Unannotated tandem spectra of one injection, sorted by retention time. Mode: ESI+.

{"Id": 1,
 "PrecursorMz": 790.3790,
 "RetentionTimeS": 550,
 "msms": [[105.0692, 100], [106.0727, 8], [121.0642, 45], [129.0536, 11], [147.0643, 13], [267.1224, 14], [387.1793, 74], [388.1830, 16], [404.2058, 30], [405.2107, 7], [409.1613, 27]]}

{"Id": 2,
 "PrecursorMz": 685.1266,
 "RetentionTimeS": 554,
 "msms": [[608.0842, 3], [621.1297, 4], [623.1075, 54], [624.1105, 18], [625.1058, 9], [638.1311, 9], [685.1253, 100]]}

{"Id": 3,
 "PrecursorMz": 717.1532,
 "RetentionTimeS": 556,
 "msms": [[181.0865, 6], [185.0092, 8], [213.0037, 16], [290.1354, 5], [291.1432, 4], [303.1448, 100], [304.1487, 16], [423.1655, 15], [424.1673, 4], [455.1372, 6], [456.1449, 23], [457.1465, 7], [503.1408, 24], [504.1467, 6], [715.1401, 13], [717.1526, 85]]}

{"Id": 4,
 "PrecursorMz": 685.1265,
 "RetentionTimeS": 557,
 "msms": [[605.1491, 5], [623.1091, 57], [624.1124, 15], [625.1069, 8], [638.1323, 7], [685.1268, 100]]}

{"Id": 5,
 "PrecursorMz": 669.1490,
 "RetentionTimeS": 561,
 "msms": [[181.0854, 48], [182.0886, 6], [232.0960, 9], [420.0501, 5], [483.0615, 13], [641.1552, 15], [642.1582, 5], [651.1384, 3], [669.1497, 100]]}

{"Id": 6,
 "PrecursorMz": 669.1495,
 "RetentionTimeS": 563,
 "msms": [[181.0853, 47], [182.0892, 5], [232.0962, 10], [420.0511, 5], [483.0601, 12], [641.1562, 13], [669.1494, 100]]}

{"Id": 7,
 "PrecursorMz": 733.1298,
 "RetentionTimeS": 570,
 "msms": [[398.2406, 2], [625.1086, 1], [653.1556, 1], [656.0897, 3], [657.0864, 1], [671.1127, 12], [672.1145, 4], [673.1110, 2], [685.1290, 1], [703.0834, 4], [704.0854, 1], [717.0979, 2], [718.1069, 1], [733.1299, 100]]}

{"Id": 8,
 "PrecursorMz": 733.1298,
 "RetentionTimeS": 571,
 "msms": [[398.2423, 4], [399.2446, 1], [625.1061, 1], [653.1528, 1], [656.0913, 2], [657.0825, 1], [671.1116, 11], [672.1166, 3], [673.1057, 2], [703.0851, 3], [704.0864, 1], [717.0977, 2], [718.1048, 1], [733.1298, 100]]}

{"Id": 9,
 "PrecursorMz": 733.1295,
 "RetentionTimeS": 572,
 "msms": [[398.2434, 4], [399.2450, 1], [625.1100, 2], [656.0908, 3], [671.1125, 12], [672.1143, 4], [673.1131, 2], [703.0859, 3], [717.0995, 2], [718.1013, 2], [733.1309, 100]]}

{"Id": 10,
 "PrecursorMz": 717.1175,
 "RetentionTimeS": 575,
 "msms": [[181.0862, 5], [291.1446, 100], [292.1479, 13], [393.9450, 4], [396.9326, 10], [411.9554, 24], [412.9583, 5], [426.9796, 64], [427.9831, 14], [428.9774, 11], [635.1620, 4], [653.1197, 7], [715.1377, 26], [717.1176, 77]]}

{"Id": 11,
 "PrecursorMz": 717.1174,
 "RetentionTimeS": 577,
 "msms": [[181.0858, 7], [291.1443, 100], [292.1482, 15], [348.9641, 4], [393.9467, 5], [396.9327, 11], [411.9558, 18], [426.9795, 65], [427.9821, 12], [428.9776, 11], [620.1388, 6], [635.1614, 12], [653.1176, 16], [654.1265, 6], [715.1371, 65], [717.1191, 87]]}

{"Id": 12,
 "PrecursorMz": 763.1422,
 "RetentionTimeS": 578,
 "msms": [[181.0855, 48], [182.0894, 4], [199.0247, 12], [227.0199, 13], [232.0970, 9], [261.0077, 39], [262.0093, 5], [263.0034, 4], [290.0309, 7], [317.0520, 11], [475.1477, 19], [476.1495, 4], [485.1314, 13], [486.1360, 4], [503.1416, 57], [504.1447, 12], [505.1411, 5], [563.0410, 4], [731.1323, 14], [732.1355, 5], [761.1280, 9], [763.1420, 100]]}

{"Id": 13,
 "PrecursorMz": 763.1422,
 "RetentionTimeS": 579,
 "msms": [[181.0853, 56], [182.0894, 5], [199.0235, 7], [227.0188, 7], [232.0969, 10], [261.0073, 21], [290.0287, 20], [291.0310, 4], [291.1432, 4], [317.0516, 10], [475.1459, 14], [476.1480, 4], [485.1312, 11], [500.0233, 5], [503.1413, 48], [504.1449, 11], [505.1389, 6], [563.0361, 7], [731.1276, 20], [732.1309, 7], [761.1250, 7], [763.1397, 100]]}

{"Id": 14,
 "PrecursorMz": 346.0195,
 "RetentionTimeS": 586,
 "msms": [[299.0246, 4], [315.9742, 7], [330.9960, 83], [331.9999, 13], [332.9995, 6], [346.0193, 100]]}

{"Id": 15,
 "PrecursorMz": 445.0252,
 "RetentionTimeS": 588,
 "msms": [[215.0186, 10], [239.0186, 5], [287.0372, 6], [293.0300, 14], [311.0226, 5], [319.0086, 24], [320.0158, 10], [321.0199, 5], [339.0179, 33], [340.0186, 6], [351.9889, 13], [367.0121, 100], [368.0149, 18], [369.0114, 11], [379.0120, 12], [397.0231, 8]]}

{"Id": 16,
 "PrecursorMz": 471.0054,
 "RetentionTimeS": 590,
 "msms": [[357.0415, 9], [363.0352, 4], [363.9895, 14], [379.0114, 6], [380.9914, 4], [389.0162, 6], [390.0215, 6], [391.0298, 32], [392.0323, 6], [408.9866, 81], [409.9894, 14], [410.9832, 7], [424.0102, 6], [425.0175, 16], [469.1461, 16], [471.0053, 100]]}

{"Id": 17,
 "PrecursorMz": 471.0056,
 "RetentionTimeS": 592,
 "msms": [[332.0147, 5], [357.0419, 13], [363.9894, 12], [379.0103, 6], [380.9915, 5], [389.0134, 5], [390.0219, 4], [391.0309, 39], [392.0322, 7], [408.9869, 82], [409.9894, 13], [410.9865, 6], [423.0018, 8], [424.0079, 7], [425.0173, 10], [469.1479, 27], [471.0052, 100]]}

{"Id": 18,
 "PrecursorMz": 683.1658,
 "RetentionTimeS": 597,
 "msms": [[181.0853, 100], [182.0887, 10], [232.0966, 20], [420.0501, 17], [483.0609, 41], [484.0636, 10], [485.0588, 5], [651.1398, 9], [683.1653, 89]]}

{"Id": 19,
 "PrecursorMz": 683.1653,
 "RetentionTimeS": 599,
 "msms": [[181.0852, 100], [182.0886, 9], [232.0963, 20], [420.0494, 18], [483.0609, 41], [484.0641, 11], [485.0592, 6], [651.1388, 9], [683.1649, 90]]}

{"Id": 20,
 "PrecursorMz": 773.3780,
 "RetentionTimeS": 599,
 "msms": [[175.0155, 12], [231.0785, 8], [275.0680, 7], [331.1301, 100], [332.1337, 16], [387.1928, 92], [388.1965, 18], [773.3805, 5]]}

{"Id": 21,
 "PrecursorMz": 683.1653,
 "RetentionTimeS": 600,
 "msms": [[181.0850, 100], [182.0892, 9], [232.0960, 21], [420.0498, 16], [483.0603, 39], [484.0638, 9], [485.0602, 5], [651.1389, 8], [683.1641, 85]]}

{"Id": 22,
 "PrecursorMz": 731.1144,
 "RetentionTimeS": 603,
 "msms": [[181.0859, 2], [344.2804, 3], [651.1404, 21], [652.1424, 8], [653.1391, 4], [654.0690, 4], [669.0961, 36], [670.0981, 11], [671.0966, 7], [681.1495, 5], [729.1488, 5], [731.1133, 100]]}

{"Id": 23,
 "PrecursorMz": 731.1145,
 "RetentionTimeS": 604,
 "msms": [[181.0860, 3], [651.1390, 17], [652.1425, 7], [654.0720, 5], [669.0951, 36], [670.0964, 10], [671.0938, 6], [681.1481, 4], [729.1543, 4], [731.1134, 100]]}

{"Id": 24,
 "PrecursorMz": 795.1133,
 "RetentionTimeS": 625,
 "msms": [[276.9474, 100], [277.9497, 13], [278.9433, 14], [291.1443, 4], [410.9832, 5], [504.9763, 6], [795.1133, 29]]}

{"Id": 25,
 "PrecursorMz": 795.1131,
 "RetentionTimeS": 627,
 "msms": [[276.9473, 100], [277.9498, 11], [278.9429, 12], [291.1454, 5], [504.9743, 5], [795.1144, 28]]}

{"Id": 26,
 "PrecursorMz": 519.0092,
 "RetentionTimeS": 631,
 "msms": [[199.0241, 33], [211.9953, 15], [213.0036, 6], [227.0189, 27], [245.9841, 15], [261.0070, 100], [262.0099, 13], [263.0038, 8], [409.9767, 10], [471.0051, 10]]}

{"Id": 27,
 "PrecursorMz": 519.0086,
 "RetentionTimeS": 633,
 "msms": [[199.0236, 34], [211.9952, 16], [213.0018, 6], [227.0188, 24], [245.9828, 13], [261.0065, 100], [262.0093, 11], [263.0027, 9], [378.0038, 4], [409.9772, 11], [471.0047, 9]]}

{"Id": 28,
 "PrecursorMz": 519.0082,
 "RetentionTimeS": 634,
 "msms": [[199.0241, 27], [211.9955, 13], [213.0027, 4], [227.0192, 21], [245.9834, 10], [261.0065, 100], [262.0092, 11], [263.0029, 8], [409.9764, 10], [471.0055, 9]]}

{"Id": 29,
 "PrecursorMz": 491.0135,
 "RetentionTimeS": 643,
 "msms": [[199.0235, 31], [211.9955, 14], [213.0020, 6], [227.0186, 21], [245.9832, 11], [256.9995, 5], [261.0063, 100], [262.0099, 10], [263.0016, 8], [303.0164, 8], [364.9969, 4], [382.9516, 10], [394.9545, 5], [395.0081, 6], [397.9775, 8], [398.9818, 6], [410.9845, 15], [412.9990, 19], [425.0005, 25], [426.0027, 6], [443.0093, 14], [473.0029, 7]]}

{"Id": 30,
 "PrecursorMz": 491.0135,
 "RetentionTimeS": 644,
 "msms": [[199.0242, 30], [211.9959, 17], [213.0033, 9], [227.0187, 19], [245.9834, 14], [256.9987, 14], [261.0068, 100], [262.0105, 13], [263.0038, 9], [285.0078, 6], [303.0185, 6], [382.9516, 9], [394.9537, 5], [395.0063, 6], [397.9772, 10], [398.9858, 7], [410.9847, 12], [413.0001, 21], [425.0000, 25], [426.0032, 6], [443.0084, 15], [473.0041, 8]]}

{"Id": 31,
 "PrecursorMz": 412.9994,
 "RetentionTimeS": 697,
 "msms": [[294.9907, 4], [316.9935, 14], [322.9885, 6], [335.9949, 6], [337.0004, 6], [349.9730, 6], [350.9796, 8], [351.9876, 7], [352.9965, 17], [363.9897, 13], [364.9976, 60], [366.0019, 14], [367.0020, 14], [382.9544, 11], [384.9708, 15], [397.9799, 11], [413.0005, 100]]}

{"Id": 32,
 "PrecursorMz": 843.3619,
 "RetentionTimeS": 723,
 "msms": [[195.0621, 5], [213.0726, 5], [281.0998, 21], [299.1101, 7], [309.1290, 11], [367.1373, 12], [385.1467, 8], [395.1693, 13], [453.1729, 7], [471.1846, 8], [481.2036, 13], [557.2192, 4], [567.2409, 7], [843.3622, 100]]}

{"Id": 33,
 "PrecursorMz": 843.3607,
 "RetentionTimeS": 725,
 "msms": [[195.0624, 29], [213.0733, 14], [223.0937, 16], [281.0993, 100], [299.1099, 40], [309.1308, 60], [367.1362, 100], [368.1398, 17], [385.1471, 59], [395.1675, 93], [396.1707, 19], [453.1734, 51], [471.1848, 66], [481.2050, 98], [482.2090, 21], [539.2125, 16], [557.2216, 35], [567.2418, 48], [568.2463, 13], [643.2592, 14], [653.2811, 20], [843.3625, 70]]}

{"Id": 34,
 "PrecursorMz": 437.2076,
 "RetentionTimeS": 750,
 "msms": [[177.0013, 11], [186.0063, 9], [195.0128, 26], [204.0174, 17], [204.9807, 16], [217.0525, 11], [222.9913, 14], [235.0640, 14], [241.0012, 12], [251.0742, 9], [253.0746, 11], [261.0424, 24], [271.0847, 9], [279.0529, 30], [279.1063, 22], [297.0652, 35], [298.1316, 21], [307.1373, 67], [315.0737, 10], [353.1275, 10], [409.1853, 8], [437.2074, 100]]}

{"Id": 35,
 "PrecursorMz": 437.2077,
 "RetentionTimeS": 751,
 "msms": [[177.0016, 8], [186.0071, 10], [195.0122, 25], [204.0180, 13], [204.9802, 16], [217.0523, 7], [222.9909, 14], [235.0647, 13], [241.0013, 10], [251.0743, 9], [253.0755, 13], [261.0433, 26], [270.1016, 7], [271.0868, 9], [279.0539, 27], [279.1061, 22], [297.0640, 33], [298.1331, 21], [307.1376, 73], [315.0751, 10], [353.1273, 8], [437.2079, 100]]}

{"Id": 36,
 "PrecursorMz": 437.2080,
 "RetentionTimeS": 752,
 "msms": [[177.0016, 10], [186.0073, 10], [195.0128, 28], [204.0179, 16], [204.9805, 14], [217.0529, 9], [222.9907, 15], [235.0639, 14], [241.0020, 13], [251.0748, 9], [253.0746, 11], [261.0430, 22], [271.0862, 9], [279.0528, 28], [279.1067, 23], [297.0642, 36], [298.1324, 20], [307.1373, 72], [308.1412, 7], [315.0744, 10], [353.1263, 10], [437.2080, 100]]}

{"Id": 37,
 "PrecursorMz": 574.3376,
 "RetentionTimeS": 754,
 "msms": [[149.0226, 100], [150.0263, 7], [195.0114, 4], [205.0857, 36], [279.1588, 44], [280.1625, 6], [297.0640, 4], [301.1410, 11], [437.2080, 24], [437.7097, 8]]}

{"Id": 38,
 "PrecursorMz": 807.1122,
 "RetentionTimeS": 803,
 "msms": [[667.1166, 4], [695.1073, 8], [699.0876, 11], [700.0894, 4], [701.0853, 3], [789.1030, 13], [790.1036, 5], [791.0997, 4], [807.1113, 100]]}

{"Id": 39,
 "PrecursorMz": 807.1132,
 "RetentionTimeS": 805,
 "msms": [[118.9978, 2], [181.0849, 3], [667.1178, 4], [695.1106, 10], [696.1140, 4], [699.0878, 12], [700.0934, 4], [789.1009, 14], [790.1064, 7], [807.1116, 100]]}

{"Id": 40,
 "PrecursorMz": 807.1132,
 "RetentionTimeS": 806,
 "msms": [[301.1402, 3], [667.1160, 5], [695.1080, 9], [696.1118, 5], [699.0883, 12], [700.0906, 5], [789.1028, 18], [790.1044, 6], [791.0983, 5], [807.1112, 100]]}

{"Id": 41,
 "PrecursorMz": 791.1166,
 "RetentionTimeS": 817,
 "msms": [[773.1051, 11], [774.1095, 6], [791.1174, 100]]}

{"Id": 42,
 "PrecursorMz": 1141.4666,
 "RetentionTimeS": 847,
 "msms": [[155.0695, 4], [1141.4683, 100]]}

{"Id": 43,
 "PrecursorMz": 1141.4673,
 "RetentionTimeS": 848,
 "msms": [[155.0713, 3], [1141.4688, 100]]}

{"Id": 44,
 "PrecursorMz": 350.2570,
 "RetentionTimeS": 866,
 "msms": [[95.0852, 14], [112.0283, 54], [121.0322, 9], [131.0009, 43], [149.0121, 13], [223.0479, 13], [231.1424, 45], [239.2364, 21], [295.1952, 12], [313.2042, 11], [313.2736, 26], [350.2575, 100]]}

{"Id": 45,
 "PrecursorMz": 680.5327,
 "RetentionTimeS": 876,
 "msms": [[115.0861, 8], [231.1422, 10], [350.2571, 48], [350.7589, 21], [351.2602, 5], [353.2654, 100], [354.2691, 21], [515.3953, 24], [515.8971, 15], [516.3987, 6]]}

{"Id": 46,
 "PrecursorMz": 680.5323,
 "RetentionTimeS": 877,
 "msms": [[115.0862, 6], [231.1428, 11], [350.2578, 54], [350.7595, 23], [351.2608, 6], [353.2661, 100], [354.2696, 22], [515.3957, 27], [515.8977, 16], [516.3991, 6]]}

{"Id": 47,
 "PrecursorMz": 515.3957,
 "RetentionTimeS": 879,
 "msms": [[85.1008, 5], [95.0854, 5], [112.0277, 42], [121.0329, 6], [131.0010, 15], [223.0496, 21], [231.1429, 37], [240.1505, 6], [295.1931, 13], [313.2050, 13], [331.2153, 16], [350.2579, 100], [350.7595, 37], [351.2615, 13], [387.2424, 18], [405.2525, 6], [515.3963, 41]]}

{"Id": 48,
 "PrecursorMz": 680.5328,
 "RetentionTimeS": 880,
 "msms": [[115.0861, 6], [231.1423, 9], [350.2575, 49], [350.7594, 21], [351.2603, 5], [353.2657, 100], [354.2691, 22], [515.3958, 25], [515.8975, 15], [516.3989, 6]]}

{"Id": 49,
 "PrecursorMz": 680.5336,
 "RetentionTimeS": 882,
 "msms": [[115.0860, 6], [231.1426, 10], [350.2578, 51], [350.7593, 21], [351.2604, 5], [353.2657, 100], [354.2694, 22], [515.3955, 25], [515.8972, 16], [516.3987, 5]]}

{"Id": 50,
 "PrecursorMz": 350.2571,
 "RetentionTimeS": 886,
 "msms": [[85.1015, 13], [95.0858, 14], [112.0272, 16], [131.0014, 46], [149.0123, 19], [231.1439, 14], [239.2360, 24], [295.1943, 19], [313.2050, 22], [313.2723, 21], [331.2149, 18], [350.2577, 100]]}

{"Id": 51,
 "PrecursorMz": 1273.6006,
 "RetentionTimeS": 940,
 "msms": [[581.2422, 14], [582.2459, 4], [637.3052, 100], [638.3086, 33], [639.3115, 7], [1273.6021, 40]]}

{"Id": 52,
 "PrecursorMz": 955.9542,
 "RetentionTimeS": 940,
 "msms": [[581.2423, 32], [582.2458, 10], [637.3045, 100], [638.3079, 37], [639.3113, 8]]}

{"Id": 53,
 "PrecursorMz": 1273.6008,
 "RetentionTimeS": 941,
 "msms": [[581.2431, 15], [582.2463, 4], [637.3062, 100], [638.3096, 33], [639.3126, 6], [1273.6036, 40]]}

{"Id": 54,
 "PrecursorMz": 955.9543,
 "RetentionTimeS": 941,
 "msms": [[581.2431, 32], [582.2474, 10], [637.3055, 100], [638.3089, 36], [639.3119, 8]]}

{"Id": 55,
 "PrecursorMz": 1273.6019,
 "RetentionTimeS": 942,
 "msms": [[581.2424, 17], [582.2468, 4], [637.3057, 100], [638.3088, 38], [639.3117, 7], [1273.6018, 30]]}

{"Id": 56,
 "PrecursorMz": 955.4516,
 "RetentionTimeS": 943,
 "msms": [[581.2425, 31], [582.2463, 9], [637.3046, 100], [638.3083, 36], [639.3107, 7]]}

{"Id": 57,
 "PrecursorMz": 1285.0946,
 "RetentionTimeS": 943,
 "msms": [[581.2422, 9], [637.3055, 100], [638.3088, 36], [639.3112, 8], [659.2864, 45], [660.2923, 18], [966.4480, 8], [966.9446, 9], [967.4485, 6], [1273.6031, 43], [1274.6077, 32], [1275.6079, 12], [1285.0908, 31]]}

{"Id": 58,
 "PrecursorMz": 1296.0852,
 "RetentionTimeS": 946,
 "msms": [[637.3046, 17], [638.3085, 8], [659.2866, 100], [660.2902, 35], [661.2934, 8], [974.9576, 6], [975.4554, 8], [975.9608, 4], [977.4346, 18], [977.9365, 21], [978.4382, 13], [978.9396, 5], [1292.5742, 5], [1293.0868, 10], [1293.5980, 14], [1294.1017, 10], [1296.0857, 38]]}

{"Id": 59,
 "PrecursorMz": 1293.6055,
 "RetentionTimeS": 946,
 "msms": [[637.3064, 41], [638.3086, 17], [654.3339, 9], [659.2872, 100], [660.2916, 30], [661.2943, 4], [974.9570, 13], [975.4575, 16], [975.9625, 7], [977.4344, 25], [977.9371, 29], [978.4423, 16], [1290.6283, 6], [1291.6279, 7], [1293.6029, 24]]}

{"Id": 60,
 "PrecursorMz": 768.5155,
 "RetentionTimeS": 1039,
 "msms": [[83.0843, 5], [95.0848, 7], [109.1008, 5], [120.9654, 78], [206.0183, 100], [563.5048, 11], [564.5042, 6], [768.5130, 100]]}

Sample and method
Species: Burkholderia cenocepacia
MS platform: impact II
Strain: J2315
Method: positive mode, impact II
Extract: ethyl acetate
Genotype: wild type
Medium: M9 minimal medium
Dataset: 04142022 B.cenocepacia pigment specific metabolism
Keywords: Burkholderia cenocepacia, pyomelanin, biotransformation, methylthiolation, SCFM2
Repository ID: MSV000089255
